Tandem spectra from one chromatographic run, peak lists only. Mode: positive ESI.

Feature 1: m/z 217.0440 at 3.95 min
BEGIN PEAKS
96.9599 ... 1.000
137.9887 ... 0.790
133.9285 ... 0.590
178.0105 ... 0.346
92.8999 ... 0.333
141.0123 ... 0.269
159.9970 ... 0.264
201.0497 ... 0.247
167.9701 ... 0.170
135.9261 ... 0.167
END PEAKS

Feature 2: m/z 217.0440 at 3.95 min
BEGIN PEAKS
96.9621 ... 1.000
133.9292 ... 0.733
137.9882 ... 0.479
178.0086 ... 0.369
133.9188 ... 0.208
92.8990 ... 0.198
96.9531 ... 0.161
94.9633 ... 0.142
141.0138 ... 0.134
196.0244 ... 0.134
END PEAKS

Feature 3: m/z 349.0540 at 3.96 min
BEGIN PEAKS
329.3761 ... 1.000
277.0712 ... 0.810
292.9243 ... 0.708
219.8606 ... 0.468
303.9603 ... 0.429
269.0953 ... 0.408
331.1529 ... 0.395
294.1625 ... 0.320
334.0282 ... 0.320
309.0518 ... 0.299
END PEAKS

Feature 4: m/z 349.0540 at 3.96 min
BEGIN PEAKS
121.9571 ... 1.000
223.8800 ... 0.536
277.0704 ... 0.526
292.9291 ... 0.509
263.8987 ... 0.479
223.0888 ... 0.468
266.0851 ... 0.369
308.1381 ... 0.357
307.1477 ... 0.316
225.8977 ... 0.292
END PEAKS

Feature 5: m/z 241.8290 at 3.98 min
BEGIN PEAKS
183.9307 ... 1.000
81.0675 ... 0.141
199.9303 ... 0.121
142.9079 ... 0.111
179.9582 ... 0.108
128.0007 ... 0.100
181.9319 ... 0.099
177.0389 ... 0.085
146.0504 ... 0.083
227.0346 ... 0.083
END PEAKS

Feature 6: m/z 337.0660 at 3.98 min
BEGIN PEAKS
218.0804 ... 1.000
299.1391 ... 0.975
230.8712 ... 0.936
215.8565 ... 0.900
232.2429 ... 0.787
216.8255 ... 0.687
253.8247 ... 0.686
282.0624 ... 0.637
298.1536 ... 0.637
273.1207 ... 0.612
END PEAKS

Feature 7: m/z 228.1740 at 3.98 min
BEGIN PEAKS
188.9027 ... 1.000
160.9106 ... 0.941
145.0185 ... 0.558
148.9112 ... 0.541
140.9554 ... 0.504
168.9413 ... 0.484
145.9553 ... 0.459
214.0955 ... 0.385
167.0116 ... 0.370
189.9280 ... 0.325
END PEAKS

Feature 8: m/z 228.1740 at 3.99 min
BEGIN PEAKS
160.9093 ... 1.000
143.0048 ... 0.993
140.9556 ... 0.728
117.9556 ... 0.560
168.9407 ... 0.532
143.0567 ... 0.433
146.9220 ... 0.433
155.0257 ... 0.425
100.9573 ... 0.377
180.8970 ... 0.373
END PEAKS

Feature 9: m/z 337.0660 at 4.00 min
BEGIN PEAKS
79.0529 ... 1.000
236.8987 ... 0.621
280.9634 ... 0.306
282.3450 ... 0.285
258.0597 ... 0.280
311.0712 ... 0.250
258.8553 ... 0.237
255.1116 ... 0.228
298.2032 ... 0.224
199.0237 ... 0.216
END PEAKS

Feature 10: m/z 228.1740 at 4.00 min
BEGIN PEAKS
167.0105 ... 1.000
97.9615 ... 0.830
189.9424 ... 0.768
168.9558 ... 0.738
188.9045 ... 0.504
166.0010 ... 0.467
101.9596 ... 0.459
187.9945 ... 0.407
140.9582 ... 0.405
228.1778 ... 0.378
END PEAKS

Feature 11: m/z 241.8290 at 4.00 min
BEGIN PEAKS
183.9324 ... 1.000
227.1044 ... 0.345
158.8975 ... 0.268
199.1465 ... 0.243
142.9046 ... 0.236
177.0336 ... 0.233
223.0507 ... 0.173
144.9363 ... 0.127
198.9263 ... 0.123
159.0263 ... 0.120
END PEAKS

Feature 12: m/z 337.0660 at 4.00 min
BEGIN PEAKS
244.1028 ... 1.000
298.3065 ... 0.926
278.9147 ... 0.768
177.0653 ... 0.756
217.8586 ... 0.756
276.8859 ... 0.731
303.3014 ... 0.731
299.1727 ... 0.679
111.0908 ... 0.634
269.8990 ... 0.597
END PEAKS

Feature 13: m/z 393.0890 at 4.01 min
BEGIN PEAKS
350.8789 ... 1.000
244.0349 ... 0.944
390.7651 ... 0.926
354.2232 ... 0.898
310.9388 ... 0.757
155.1492 ... 0.750
186.8449 ... 0.694
193.0461 ... 0.676
253.8907 ... 0.667
331.0986 ... 0.667
END PEAKS

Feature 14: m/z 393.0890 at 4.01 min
BEGIN PEAKS
349.0368 ... 1.000
217.0048 ... 0.910
282.9375 ... 0.827
333.9936 ... 0.761
271.9591 ... 0.744
352.9366 ... 0.744
276.8809 ... 0.736
350.0612 ... 0.703
356.2401 ... 0.662
310.9266 ... 0.611
END PEAKS

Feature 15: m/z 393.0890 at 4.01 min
BEGIN PEAKS
349.0600 ... 1.000
367.0589 ... 0.873
350.8818 ... 0.682
276.8795 ... 0.593
305.0637 ... 0.376
277.9814 ... 0.357
318.7737 ... 0.350
299.8882 ... 0.331
352.8801 ... 0.324
193.0127 ... 0.312
END PEAKS

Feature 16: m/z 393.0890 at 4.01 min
BEGIN PEAKS
354.2151 ... 1.000
349.0572 ... 0.903
269.0984 ... 0.697
313.2047 ... 0.662
349.1924 ... 0.613
313.1816 ... 0.600
292.9168 ... 0.598
338.9231 ... 0.529
314.1512 ... 0.516
316.8667 ... 0.491
END PEAKS

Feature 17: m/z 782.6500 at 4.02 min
BEGIN PEAKS
184.0740 ... 1.000
514.9177 ... 0.117
167.8690 ... 0.099
61.9368 ... 0.079
231.8988 ... 0.071
66.0472 ... 0.068
583.1204 ... 0.064
155.0853 ... 0.062
569.7238 ... 0.062
208.8810 ... 0.060
END PEAKS

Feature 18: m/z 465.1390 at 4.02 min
BEGIN PEAKS
383.1389 ... 1.000
383.1550 ... 0.808
424.1672 ... 0.587
405.8586 ... 0.389
384.1479 ... 0.335
306.8618 ... 0.322
404.9185 ... 0.288
385.1567 ... 0.268
424.1927 ... 0.253
407.8815 ... 0.228
END PEAKS

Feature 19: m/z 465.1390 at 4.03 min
BEGIN PEAKS
383.1468 ... 1.000
424.1719 ... 0.507
367.8828 ... 0.180
189.1561 ... 0.152
368.8012 ... 0.137
319.3169 ... 0.130
334.1671 ... 0.112
401.1580 ... 0.107
419.1057 ... 0.107
376.8027 ... 0.101
END PEAKS

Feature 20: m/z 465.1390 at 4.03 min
BEGIN PEAKS
383.1466 ... 1.000
293.2147 ... 0.383
383.1628 ... 0.371
424.1727 ... 0.269
408.7952 ... 0.253
425.1801 ... 0.201
363.2860 ... 0.188
334.0251 ... 0.151
421.2055 ... 0.144
307.8477 ... 0.126
END PEAKS

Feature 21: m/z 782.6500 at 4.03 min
BEGIN PEAKS
184.0726 ... 1.000
559.8344 ... 0.145
125.0018 ... 0.119
86.0976 ... 0.102
512.7852 ... 0.092
446.1014 ... 0.087
666.8153 ... 0.087
725.0880 ... 0.087
646.3990 ... 0.069
512.1821 ... 0.057
END PEAKS

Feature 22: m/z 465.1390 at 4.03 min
BEGIN PEAKS
383.1454 ... 1.000
465.1416 ... 0.860
401.1557 ... 0.236
426.1580 ... 0.177
384.1455 ... 0.169
424.1628 ... 0.157
424.1816 ... 0.152
361.8410 ... 0.130
442.1824 ... 0.111
335.3849 ... 0.096
END PEAKS

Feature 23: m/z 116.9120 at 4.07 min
BEGIN PEAKS
102.0100 ... 1.000
77.0389 ... 0.889
56.0179 ... 0.839
61.0100 ... 0.667
END PEAKS

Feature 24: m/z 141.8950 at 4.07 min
BEGIN PEAKS
102.0125 ... 1.000
60.9872 ... 0.139
103.9559 ... 0.108
120.0221 ... 0.052
115.0554 ... 0.024
103.0190 ... 0.017
104.0161 ... 0.017
END PEAKS

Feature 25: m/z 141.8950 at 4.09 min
BEGIN PEAKS
102.0127 ... 1.000
103.9557 ... 0.195
60.9857 ... 0.133
102.0676 ... 0.071
120.0235 ... 0.058
62.9270 ... 0.044
103.0173 ... 0.022
104.0206 ... 0.021
121.9624 ... 0.011
END PEAKS

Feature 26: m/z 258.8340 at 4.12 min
BEGIN PEAKS
133.0016 ... 1.000
160.9124 ... 0.276
177.0347 ... 0.259
132.0285 ... 0.223
173.8407 ... 0.218
217.0258 ... 0.211
135.8956 ... 0.202
164.9698 ... 0.193
54.0487 ... 0.190
104.9721 ... 0.178
END PEAKS

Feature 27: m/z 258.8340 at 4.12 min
BEGIN PEAKS
133.0013 ... 1.000
219.0524 ... 0.413
199.0148 ... 0.221
201.9122 ... 0.203
221.8979 ... 0.203
160.9082 ... 0.192
226.0984 ... 0.167
196.9277 ... 0.153
220.9826 ... 0.132
171.0677 ... 0.109
END PEAKS

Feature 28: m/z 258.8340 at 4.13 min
BEGIN PEAKS
133.0010 ... 1.000
219.0610 ... 0.189
170.9439 ... 0.150
204.8818 ... 0.127
217.9504 ... 0.124
217.0279 ... 0.116
215.0389 ... 0.113
178.9131 ... 0.098
241.0666 ... 0.095
215.0825 ... 0.093
END PEAKS

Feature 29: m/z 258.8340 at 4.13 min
BEGIN PEAKS
133.0016 ... 1.000
219.0546 ... 0.244
137.9623 ... 0.190
176.9302 ... 0.154
178.9682 ... 0.149
221.0768 ... 0.149
217.0262 ... 0.131
201.9167 ... 0.129
136.9318 ... 0.124
152.9419 ... 0.116
END PEAKS

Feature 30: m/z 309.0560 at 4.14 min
BEGIN PEAKS
193.0511 ... 1.000
265.0715 ... 0.659
223.8764 ... 0.599
181.9275 ... 0.163
225.8738 ... 0.157
270.2797 ... 0.139
149.0184 ... 0.138
268.2280 ... 0.136
78.0701 ... 0.126
84.1062 ... 0.123
END PEAKS

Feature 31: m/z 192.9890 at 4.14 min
BEGIN PEAKS
149.0234 ... 1.000
113.9628 ... 0.608
72.9373 ... 0.187
150.0287 ... 0.150
121.0308 ... 0.096
111.9607 ... 0.081
137.0191 ... 0.076
139.0430 ... 0.064
114.9647 ... 0.046
152.0174 ... 0.040
END PEAKS

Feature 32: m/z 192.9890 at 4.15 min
BEGIN PEAKS
113.9637 ... 1.000
149.0224 ... 0.881
72.9384 ... 0.291
135.0425 ... 0.282
150.0258 ... 0.101
112.9688 ... 0.090
154.0063 ... 0.054
109.0560 ... 0.053
181.0930 ... 0.047
68.9429 ... 0.043
END PEAKS

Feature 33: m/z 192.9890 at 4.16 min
BEGIN PEAKS
113.9648 ... 1.000
149.0246 ... 0.284
72.9407 ... 0.250
72.9335 ... 0.226
114.9689 ... 0.080
113.1335 ... 0.075
150.0227 ... 0.063
71.9420 ... 0.061
111.9840 ... 0.061
155.0276 ... 0.059
END PEAKS

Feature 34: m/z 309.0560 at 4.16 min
BEGIN PEAKS
289.0613 ... 1.000
223.8788 ... 0.606
241.8809 ... 0.417
254.0195 ... 0.337
225.8697 ... 0.292
149.0211 ... 0.291
267.9510 ... 0.254
268.2644 ... 0.231
223.8688 ... 0.216
252.8995 ... 0.208
END PEAKS

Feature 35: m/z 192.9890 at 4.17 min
BEGIN PEAKS
113.9635 ... 1.000
72.9376 ... 0.471
149.0246 ... 0.187
155.0287 ... 0.161
125.9700 ... 0.117
133.0165 ... 0.104
111.9627 ... 0.052
82.0159 ... 0.047
136.0498 ... 0.043
110.9799 ... 0.043
END PEAKS

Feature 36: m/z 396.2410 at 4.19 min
BEGIN PEAKS
349.0627 ... 1.000
189.1664 ... 0.436
294.3575 ... 0.365
354.2210 ... 0.307
358.2604 ... 0.279
267.9271 ... 0.243
321.0598 ... 0.218
338.1059 ... 0.207
314.0091 ... 0.189
362.9674 ... 0.175
END PEAKS

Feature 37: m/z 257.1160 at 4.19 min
BEGIN PEAKS
133.0012 ... 1.000
175.0901 ... 0.377
93.0104 ... 0.335
220.2273 ... 0.224
196.2289 ... 0.169
199.0261 ... 0.154
140.1474 ... 0.151
137.9671 ... 0.151
62.9724 ... 0.141
132.9251 ... 0.118
END PEAKS

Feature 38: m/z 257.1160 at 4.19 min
BEGIN PEAKS
133.0001 ... 1.000
175.0888 ... 0.406
199.0223 ... 0.323
145.0370 ... 0.239
160.9144 ... 0.159
176.0956 ... 0.127
139.8688 ... 0.123
148.9167 ... 0.115
115.9772 ... 0.107
83.0846 ... 0.098
END PEAKS

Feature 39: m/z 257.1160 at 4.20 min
BEGIN PEAKS
133.0018 ... 1.000
175.0906 ... 0.419
176.9628 ... 0.254
199.0127 ... 0.212
160.9123 ... 0.192
176.9272 ... 0.186
219.0523 ... 0.147
144.0963 ... 0.118
174.9672 ... 0.118
216.8996 ... 0.105
END PEAKS

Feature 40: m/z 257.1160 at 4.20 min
BEGIN PEAKS
133.0025 ... 1.000
175.0945 ... 0.324
175.9957 ... 0.249
174.9682 ... 0.162
156.9153 ... 0.138
171.0291 ... 0.136
148.9402 ... 0.126
175.9737 ... 0.108
173.0418 ... 0.088
83.0808 ... 0.087
END PEAKS

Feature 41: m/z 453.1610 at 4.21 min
BEGIN PEAKS
413.2657 ... 1.000
155.0711 ... 0.308
414.2686 ... 0.270
318.1385 ... 0.205
400.1457 ... 0.191
409.1353 ... 0.153
172.2156 ... 0.145
324.7990 ... 0.144
149.0260 ... 0.125
366.9475 ... 0.121
END PEAKS

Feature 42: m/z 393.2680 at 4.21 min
BEGIN PEAKS
354.2181 ... 1.000
349.0559 ... 0.943
293.0560 ... 0.596
314.1935 ... 0.486
269.9547 ... 0.466
292.9242 ... 0.460
347.0544 ... 0.434
304.8791 ... 0.415
311.1816 ... 0.415
307.8366 ... 0.392
END PEAKS

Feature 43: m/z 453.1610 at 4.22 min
BEGIN PEAKS
413.2661 ... 1.000
414.2659 ... 0.834
409.1309 ... 0.432
237.0749 ... 0.351
413.2832 ... 0.342
155.0648 ... 0.341
193.0469 ... 0.301
155.0748 ... 0.253
409.1495 ... 0.240
396.9075 ... 0.201
END PEAKS

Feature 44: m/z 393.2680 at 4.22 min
BEGIN PEAKS
354.2134 ... 1.000
351.0795 ... 0.566
349.2044 ... 0.409
351.0614 ... 0.382
290.1163 ... 0.376
349.0688 ... 0.343
334.0117 ... 0.272
349.0492 ... 0.272
355.2619 ... 0.272
267.1924 ... 0.268
END PEAKS

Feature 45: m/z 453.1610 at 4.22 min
BEGIN PEAKS
413.2674 ... 1.000
409.1430 ... 0.252
414.2593 ... 0.191
155.0693 ... 0.127
366.9844 ... 0.122
336.8120 ... 0.103
370.9791 ... 0.103
348.1121 ... 0.099
363.9533 ... 0.091
257.8809 ... 0.085
END PEAKS

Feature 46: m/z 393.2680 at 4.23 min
BEGIN PEAKS
313.1935 ... 1.000
349.0486 ... 0.990
349.1558 ... 0.541
311.1816 ... 0.531
296.1839 ... 0.475
222.9464 ... 0.458
354.2061 ... 0.423
354.2251 ... 0.414
226.8574 ... 0.342
335.9372 ... 0.342
END PEAKS

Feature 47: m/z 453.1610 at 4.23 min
BEGIN PEAKS
413.2627 ... 1.000
414.2755 ... 0.298
354.8572 ... 0.264
329.7918 ... 0.197
367.9942 ... 0.177
411.0211 ... 0.173
155.0691 ... 0.162
395.8734 ... 0.153
382.4342 ... 0.128
358.1472 ... 0.126
END PEAKS

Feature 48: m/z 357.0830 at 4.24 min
BEGIN PEAKS
311.1095 ... 1.000
285.0946 ... 0.182
312.1153 ... 0.167
313.1182 ... 0.041
223.0913 ... 0.038
289.1259 ... 0.035
END PEAKS

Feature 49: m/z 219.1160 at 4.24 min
BEGIN PEAKS
203.1423 ... 1.000
96.9601 ... 0.273
95.9728 ... 0.085
137.9893 ... 0.064
201.0485 ... 0.050
END PEAKS

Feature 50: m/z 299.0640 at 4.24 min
BEGIN PEAKS
216.9041 ... 1.000
259.0742 ... 0.762
160.9104 ... 0.464
175.0501 ... 0.425
217.8654 ... 0.391
239.0811 ... 0.322
217.8778 ... 0.294
257.1101 ... 0.294
256.9374 ... 0.291
214.9236 ... 0.225
END PEAKS

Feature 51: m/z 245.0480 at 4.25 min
BEGIN PEAKS
206.9146 ... 1.000
155.0694 ... 0.809
188.9048 ... 0.707
148.0872 ... 0.233
73.0266 ... 0.097
170.9431 ... 0.095
206.0045 ... 0.083
75.0266 ... 0.081
205.0237 ... 0.074
166.9507 ... 0.072
END PEAKS

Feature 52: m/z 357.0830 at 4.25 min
BEGIN PEAKS
311.1084 ... 1.000
285.0965 ... 0.169
312.1129 ... 0.151
289.1301 ... 0.050
155.0695 ... 0.035
END PEAKS

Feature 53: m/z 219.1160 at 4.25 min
BEGIN PEAKS
203.1438 ... 1.000
96.9600 ... 0.204
204.1449 ... 0.137
137.9829 ... 0.136
178.0097 ... 0.095
139.9625 ... 0.091
137.9923 ... 0.075
95.9744 ... 0.053
128.9479 ... 0.047
187.1124 ... 0.046
END PEAKS

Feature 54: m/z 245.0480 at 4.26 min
BEGIN PEAKS
206.9170 ... 1.000
188.9054 ... 0.666
206.0032 ... 0.523
155.0701 ... 0.451
144.9062 ... 0.199
207.0376 ... 0.198
143.9256 ... 0.193
174.0040 ... 0.178
189.0399 ... 0.175
142.9835 ... 0.155
END PEAKS

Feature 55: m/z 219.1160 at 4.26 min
BEGIN PEAKS
203.1415 ... 1.000
96.9620 ... 0.669
137.9886 ... 0.627
128.9472 ... 0.149
95.9718 ... 0.148
179.9927 ... 0.145
178.0140 ... 0.131
201.0487 ... 0.102
138.9682 ... 0.099
156.0817 ... 0.099
END PEAKS

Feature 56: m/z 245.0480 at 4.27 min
BEGIN PEAKS
188.9071 ... 1.000
155.0686 ... 0.202
135.0940 ... 0.152
205.9156 ... 0.137
144.8642 ... 0.129
206.0052 ... 0.120
133.9258 ... 0.090
206.9162 ... 0.080
172.9561 ... 0.078
207.0372 ... 0.078
END PEAKS

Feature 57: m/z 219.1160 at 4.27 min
BEGIN PEAKS
96.9604 ... 1.000
203.1412 ... 0.943
137.9843 ... 0.470
135.9248 ... 0.286
95.9736 ... 0.225
178.0131 ... 0.174
160.0011 ... 0.169
128.9499 ... 0.163
139.9639 ... 0.137
141.0075 ... 0.127
END PEAKS

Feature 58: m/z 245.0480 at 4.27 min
BEGIN PEAKS
188.9067 ... 1.000
206.9181 ... 0.701
206.9070 ... 0.341
173.0806 ... 0.152
203.0210 ... 0.147
207.9960 ... 0.138
205.9202 ... 0.125
205.9965 ... 0.120
172.9656 ... 0.116
225.9490 ... 0.116
END PEAKS

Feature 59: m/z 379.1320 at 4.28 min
BEGIN PEAKS
340.2408 ... 1.000
339.0745 ... 0.438
340.2039 ... 0.355
339.1974 ... 0.321
300.9561 ... 0.305
221.8827 ... 0.276
293.9393 ... 0.257
244.9676 ... 0.236
299.1771 ... 0.236
294.1208 ... 0.164
END PEAKS

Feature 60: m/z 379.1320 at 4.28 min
BEGIN PEAKS
299.1774 ... 1.000
340.2088 ... 0.786
341.2362 ... 0.682
341.2655 ... 0.672
340.2500 ... 0.660
341.1929 ... 0.552
340.2345 ... 0.549
339.0783 ... 0.469
274.3125 ... 0.460
358.2562 ... 0.406
END PEAKS

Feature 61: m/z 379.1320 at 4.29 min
BEGIN PEAKS
340.2428 ... 1.000
299.1754 ... 0.811
340.2052 ... 0.635
321.8799 ... 0.340
341.2020 ... 0.313
254.8644 ... 0.283
339.0745 ... 0.276
336.9324 ... 0.235
321.0601 ... 0.224
252.8679 ... 0.221
END PEAKS

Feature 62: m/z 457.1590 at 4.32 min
BEGIN PEAKS
285.0914 ... 1.000
288.0349 ... 0.425
411.1588 ... 0.250
311.1137 ... 0.156
286.0922 ... 0.156
327.1146 ... 0.152
200.0211 ... 0.118
400.0783 ... 0.100
412.1647 ... 0.097
133.8907 ... 0.097
END PEAKS

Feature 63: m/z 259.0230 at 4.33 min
BEGIN PEAKS
132.9999 ... 1.000
215.0789 ... 0.422
215.0903 ... 0.315
182.0064 ... 0.213
196.9129 ... 0.182
171.0615 ... 0.173
241.0694 ... 0.170
200.9116 ... 0.167
214.0798 ... 0.143
100.0216 ... 0.128
END PEAKS

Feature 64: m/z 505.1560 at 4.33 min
BEGIN PEAKS
259.0753 ... 1.000
288.0319 ... 0.396
215.0846 ... 0.238
264.9947 ... 0.213
303.1093 ... 0.143
303.0898 ... 0.138
424.8295 ... 0.136
431.1420 ... 0.132
215.0482 ... 0.111
241.0660 ... 0.084
END PEAKS

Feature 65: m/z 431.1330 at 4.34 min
BEGIN PEAKS
259.0757 ... 1.000
351.2152 ... 0.696
393.2913 ... 0.683
303.1011 ... 0.534
155.0692 ... 0.305
431.1377 ... 0.162
352.2167 ... 0.145
363.0579 ... 0.142
303.1888 ... 0.130
311.1674 ... 0.130
END PEAKS

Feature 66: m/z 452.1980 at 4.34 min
BEGIN PEAKS
413.2650 ... 1.000
245.1073 ... 0.938
173.0787 ... 0.760
155.0698 ... 0.636
217.1084 ... 0.320
289.1276 ... 0.311
156.0713 ... 0.214
193.0352 ... 0.177
414.2634 ... 0.158
395.8802 ... 0.150
END PEAKS

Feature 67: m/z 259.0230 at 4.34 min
BEGIN PEAKS
133.0014 ... 1.000
215.0854 ... 0.266
155.0701 ... 0.221
215.1026 ... 0.212
153.0503 ... 0.210
216.0880 ... 0.190
158.9172 ... 0.162
149.9623 ... 0.161
171.0642 ... 0.161
188.9115 ... 0.149
END PEAKS

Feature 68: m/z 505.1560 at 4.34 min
BEGIN PEAKS
259.0751 ... 1.000
288.0310 ... 0.816
215.0850 ... 0.297
424.8273 ... 0.204
415.1743 ... 0.187
270.0141 ... 0.184
461.0984 ... 0.167
334.8376 ... 0.162
260.0771 ... 0.152
303.0984 ... 0.145
END PEAKS

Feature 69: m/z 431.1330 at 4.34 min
BEGIN PEAKS
259.0727 ... 1.000
351.2130 ... 0.986
393.2979 ... 0.766
412.9991 ... 0.640
155.0688 ... 0.387
229.1966 ... 0.329
323.1741 ... 0.278
324.8943 ... 0.257
259.0849 ... 0.246
303.0983 ... 0.242
END PEAKS

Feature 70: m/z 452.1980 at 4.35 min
BEGIN PEAKS
413.2640 ... 1.000
245.0984 ... 0.358
173.0806 ... 0.327
415.1535 ... 0.220
349.8810 ... 0.178
111.0438 ... 0.142
354.2639 ... 0.121
313.3611 ... 0.117
395.8784 ... 0.115
414.2243 ... 0.115
END PEAKS

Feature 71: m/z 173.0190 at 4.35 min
BEGIN PEAKS
94.9635 ... 1.000
145.0843 ... 0.577
134.0840 ... 0.487
111.0413 ... 0.417
130.0058 ... 0.410
88.9787 ... 0.293
130.9734 ... 0.205
146.0736 ... 0.199
155.0722 ... 0.197
134.0445 ... 0.186
END PEAKS

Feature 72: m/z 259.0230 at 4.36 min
BEGIN PEAKS
133.0012 ... 1.000
215.0885 ... 0.269
171.0610 ... 0.162
199.0182 ... 0.161
220.9760 ... 0.149
241.1973 ... 0.144
178.9174 ... 0.140
134.9985 ... 0.136
121.0572 ... 0.131
169.0470 ... 0.121
END PEAKS

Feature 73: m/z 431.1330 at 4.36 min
BEGIN PEAKS
351.2138 ... 1.000
393.2877 ... 0.935
393.3051 ... 0.646
351.1927 ... 0.498
253.9733 ... 0.335
392.2354 ... 0.314
306.8175 ... 0.286
73.0228 ... 0.254
303.1891 ... 0.244
98.9893 ... 0.230
END PEAKS

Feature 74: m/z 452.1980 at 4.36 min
BEGIN PEAKS
413.2685 ... 1.000
414.2586 ... 0.290
291.8318 ... 0.258
414.2766 ... 0.233
289.1252 ... 0.189
370.9859 ... 0.178
189.1239 ... 0.120
415.2630 ... 0.108
371.8061 ... 0.106
379.8972 ... 0.106
END PEAKS

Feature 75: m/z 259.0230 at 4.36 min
BEGIN PEAKS
133.0007 ... 1.000
196.9831 ... 0.086
130.9864 ... 0.083
215.2248 ... 0.082
177.9425 ... 0.075
241.0568 ... 0.071
104.9685 ... 0.061
171.0486 ... 0.058
130.0677 ... 0.057
222.1210 ... 0.055
END PEAKS

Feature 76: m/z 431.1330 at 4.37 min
BEGIN PEAKS
393.2941 ... 1.000
351.2102 ... 0.492
74.0975 ... 0.491
295.1903 ... 0.368
301.0807 ... 0.320
259.0731 ... 0.285
393.3156 ... 0.281
341.3743 ... 0.266
258.8129 ... 0.238
223.0810 ... 0.237
END PEAKS

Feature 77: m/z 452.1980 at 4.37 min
BEGIN PEAKS
413.2666 ... 1.000
370.9719 ... 0.199
414.2708 ... 0.147
228.0412 ... 0.124
369.1290 ... 0.098
346.4110 ... 0.091
370.9921 ... 0.088
365.9612 ... 0.082
368.9869 ... 0.080
348.3787 ... 0.073
END PEAKS

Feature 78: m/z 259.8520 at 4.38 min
BEGIN PEAKS
204.9511 ... 1.000
132.9996 ... 0.977
160.9586 ... 0.254
222.9592 ... 0.223
178.9223 ... 0.165
134.9985 ... 0.158
202.9545 ... 0.143
219.0610 ... 0.143
205.7744 ... 0.131
246.1420 ... 0.098
END PEAKS

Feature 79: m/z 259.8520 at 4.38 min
BEGIN PEAKS
133.0020 ... 1.000
204.9502 ... 0.801
176.9308 ... 0.135
222.9590 ... 0.101
160.9575 ... 0.088
178.9645 ... 0.078
222.9844 ... 0.064
217.9519 ... 0.064
153.0479 ... 0.059
160.9087 ... 0.059
END PEAKS

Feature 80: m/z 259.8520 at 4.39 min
BEGIN PEAKS
204.9498 ... 1.000
133.0012 ... 0.838
153.0340 ... 0.271
222.9575 ... 0.151
135.0001 ... 0.141
215.0813 ... 0.128
160.9593 ... 0.113
106.9887 ... 0.107
159.0253 ... 0.106
160.9100 ... 0.093
END PEAKS

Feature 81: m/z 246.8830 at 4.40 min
BEGIN PEAKS
188.9059 ... 1.000
206.9142 ... 0.571
144.9171 ... 0.238
165.9179 ... 0.224
206.0069 ... 0.221
207.0383 ... 0.148
167.9599 ... 0.142
190.9981 ... 0.138
165.0202 ... 0.133
205.9354 ... 0.132
END PEAKS

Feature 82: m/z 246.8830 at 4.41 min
BEGIN PEAKS
188.9039 ... 1.000
206.9158 ... 0.495
244.2563 ... 0.159
205.0161 ... 0.134
206.0076 ... 0.116
204.9455 ... 0.109
205.9962 ... 0.104
106.0449 ... 0.101
187.0071 ... 0.086
214.0490 ... 0.086
END PEAKS

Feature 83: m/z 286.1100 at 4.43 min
BEGIN PEAKS
206.9170 ... 1.000
188.9055 ... 0.650
205.9117 ... 0.566
246.9365 ... 0.156
133.9223 ... 0.139
161.9272 ... 0.124
143.8400 ... 0.112
184.9104 ... 0.077
249.0470 ... 0.072
202.9162 ... 0.071
END PEAKS

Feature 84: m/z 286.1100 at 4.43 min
BEGIN PEAKS
206.9149 ... 1.000
188.9070 ... 0.837
205.9085 ... 0.376
246.9331 ... 0.231
133.9227 ... 0.184
161.9189 ... 0.177
247.9200 ... 0.121
184.9135 ... 0.117
187.9145 ... 0.107
202.9362 ... 0.095
END PEAKS

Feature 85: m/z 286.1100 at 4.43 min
BEGIN PEAKS
188.9052 ... 1.000
206.9187 ... 0.712
205.9077 ... 0.657
246.9393 ... 0.202
133.9229 ... 0.140
184.9149 ... 0.116
175.1060 ... 0.096
194.9114 ... 0.094
204.9264 ... 0.092
247.9469 ... 0.091
END PEAKS

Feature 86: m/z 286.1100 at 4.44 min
BEGIN PEAKS
206.9151 ... 1.000
188.9067 ... 0.693
205.9097 ... 0.351
161.9189 ... 0.243
246.9322 ... 0.181
249.0828 ... 0.113
202.9058 ... 0.106
204.9256 ... 0.101
229.9105 ... 0.098
245.0637 ... 0.084
END PEAKS

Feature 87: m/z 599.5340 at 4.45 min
BEGIN PEAKS
255.8539 ... 1.000
263.2447 ... 0.832
376.7639 ... 0.712
391.7038 ... 0.680
133.0887 ... 0.624
141.9029 ... 0.568
301.7742 ... 0.552
74.0946 ... 0.544
156.1738 ... 0.544
517.0001 ... 0.480
END PEAKS

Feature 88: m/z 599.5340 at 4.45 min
BEGIN PEAKS
565.8719 ... 1.000
438.8343 ... 0.796
503.4117 ... 0.621
461.3842 ... 0.602
450.2334 ... 0.583
497.8277 ... 0.556
527.9772 ... 0.519
349.3257 ... 0.491
263.2338 ... 0.471
284.1460 ... 0.445
END PEAKS

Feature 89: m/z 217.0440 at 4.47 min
BEGIN PEAKS
96.9612 ... 1.000
133.9247 ... 0.815
137.9886 ... 0.507
135.9260 ... 0.491
133.9346 ... 0.464
184.9932 ... 0.310
178.0125 ... 0.283
129.9547 ... 0.106
92.8991 ... 0.093
138.9629 ... 0.091
END PEAKS

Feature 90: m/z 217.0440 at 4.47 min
BEGIN PEAKS
133.9278 ... 1.000
96.9605 ... 0.875
137.9863 ... 0.800
201.0459 ... 0.228
135.9264 ... 0.223
178.0104 ... 0.184
159.0157 ... 0.176
94.9662 ... 0.170
141.0056 ... 0.163
128.9491 ... 0.144
END PEAKS

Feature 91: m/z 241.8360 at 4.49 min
BEGIN PEAKS
142.1604 ... 1.000
183.9303 ... 0.965
175.1518 ... 0.814
117.0196 ... 0.807
106.0826 ... 0.655
230.1198 ... 0.579
160.9123 ... 0.469
123.9122 ... 0.449
183.0320 ... 0.427
153.8223 ... 0.421
END PEAKS

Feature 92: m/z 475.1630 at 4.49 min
BEGIN PEAKS
342.8979 ... 1.000
313.8660 ... 0.880
433.1973 ... 0.705
298.6982 ... 0.584
395.8703 ... 0.566
347.8059 ... 0.503
265.1649 ... 0.464
364.8595 ... 0.386
181.0159 ... 0.380
271.8012 ... 0.362
END PEAKS

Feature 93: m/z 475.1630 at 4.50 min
BEGIN PEAKS
475.1662 ... 1.000
415.1843 ... 0.416
350.8813 ... 0.161
459.2931 ... 0.151
351.1215 ... 0.143
305.0811 ... 0.142
202.9682 ... 0.141
438.1857 ... 0.136
397.1458 ... 0.135
360.7874 ... 0.134
END PEAKS

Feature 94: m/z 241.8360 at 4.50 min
BEGIN PEAKS
183.9327 ... 1.000
167.0654 ... 0.675
159.1889 ... 0.467
205.0617 ... 0.450
200.2003 ... 0.433
180.9606 ... 0.367
142.9048 ... 0.358
120.9543 ... 0.333
167.9580 ... 0.333
183.0365 ... 0.333
END PEAKS

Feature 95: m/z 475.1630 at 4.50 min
BEGIN PEAKS
305.0656 ... 1.000
399.9125 ... 0.966
394.1331 ... 0.732
251.0428 ... 0.644
395.8767 ... 0.488
459.1108 ... 0.468
438.2077 ... 0.361
396.1433 ... 0.333
337.4057 ... 0.332
393.1685 ... 0.327
END PEAKS

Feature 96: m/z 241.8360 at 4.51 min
BEGIN PEAKS
201.0659 ... 1.000
201.9409 ... 0.722
203.0752 ... 0.669
168.9447 ... 0.666
146.9308 ... 0.625
200.0974 ... 0.569
158.9531 ... 0.542
199.9232 ... 0.528
183.0252 ... 0.500
186.9160 ... 0.488
END PEAKS

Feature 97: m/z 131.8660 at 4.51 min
BEGIN PEAKS
91.0557 ... 1.000
96.9557 ... 0.800
118.0578 ... 0.567
92.9683 ... 0.467
END PEAKS

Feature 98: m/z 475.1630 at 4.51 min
BEGIN PEAKS
157.0422 ... 1.000
475.1608 ... 0.966
387.1499 ... 0.843
305.0563 ... 0.837
308.3612 ... 0.812
405.1131 ... 0.653
433.2137 ... 0.640
350.8767 ... 0.609
316.2858 ... 0.608
395.8777 ... 0.590
END PEAKS

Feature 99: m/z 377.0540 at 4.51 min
BEGIN PEAKS
305.0609 ... 1.000
309.0979 ... 0.993
157.0495 ... 0.348
310.0967 ... 0.232
306.0646 ... 0.199
337.1055 ... 0.182
337.1840 ... 0.172
153.9988 ... 0.098
295.1318 ... 0.085
321.0658 ... 0.085
END PEAKS

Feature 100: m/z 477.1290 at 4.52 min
BEGIN PEAKS
477.1350 ... 1.000
305.0590 ... 0.147
157.0464 ... 0.057
397.1612 ... 0.056
405.1189 ... 0.056
395.8680 ... 0.045
431.1262 ... 0.041
306.0678 ... 0.040
358.8844 ... 0.035
402.9294 ... 0.029
END PEAKS

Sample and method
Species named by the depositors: Lecanicillium psalliotae
MS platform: Xevo TQ MS
Strain: H35
Dataset: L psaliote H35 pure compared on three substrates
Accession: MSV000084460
